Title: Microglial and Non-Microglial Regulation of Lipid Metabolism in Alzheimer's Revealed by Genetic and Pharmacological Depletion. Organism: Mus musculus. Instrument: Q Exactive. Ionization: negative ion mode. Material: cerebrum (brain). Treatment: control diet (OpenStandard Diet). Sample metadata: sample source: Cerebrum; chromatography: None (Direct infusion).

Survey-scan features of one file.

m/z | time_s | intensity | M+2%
678.906 | 86 | 1.8e4 | -
796.511 | 86 | 1.5e4 | -
770.504 | 86 | 1.5e4 | -
968.844 | 86 | 1.5e4 | -
605.455 | 86 | 1.4e4 | -
807.546 | 86 | 1.3e4 | -
795.515 | 87 | 1.8e4 | -
783.435 | 88 | 1.8e4 | -
746.485 | 89 | 1.9e4 | -
950.920 | 89 | 1.8e4 | -
574.955 | 89 | 1.7e4 | -
689.393 | 89 | 5.0e4 | -
974.915 | 89 | 4.0e4 | -
812.540 | 89 | 3.7e4 | -
700.537 | 89 | 3.7e4 | -
700.498 | 89 | 3.3e4 | -
889.482 | 89 | 2.7e4 | -
618.447 | 89 | 2.6e4 | -
655.308 | 89 | 2.5e4 | -
818.839 | 89 | 2.1e4 | -
745.556 | 89 | 1.9e4 | -
824.659 | 89 | 1.5e4 | -
879.604 | 90 | 4.5e4 | -
727.001 | 90 | 3.4e4 | -
795.548 | 90 | 3.1e4 | -
808.664 | 90 | 2.8e4 | -
785.488 | 90 | 2.1e4 | -
562.518 | 90 | 2.0e4 | -
795.442 | 90 | 2.0e4 | -
933.921 | 90 | 1.9e4 | -
580.270 | 90 | 1.9e4 | -
723.514 | 90 | 1.6e4 | -
647.463 | 90 | 1.6e4 | -
703.192 | 90 | 1.5e4 | -
750.480 | 91 | 3.8e4 | -
600.510 | 91 | 3.6e4 | -
941.802 | 91 | 3.5e4 | -
809.572 | 91 | 3.0e4 | -
856.567 | 91 | 2.8e4 | -
679.358 | 91 | 2.6e4 | -
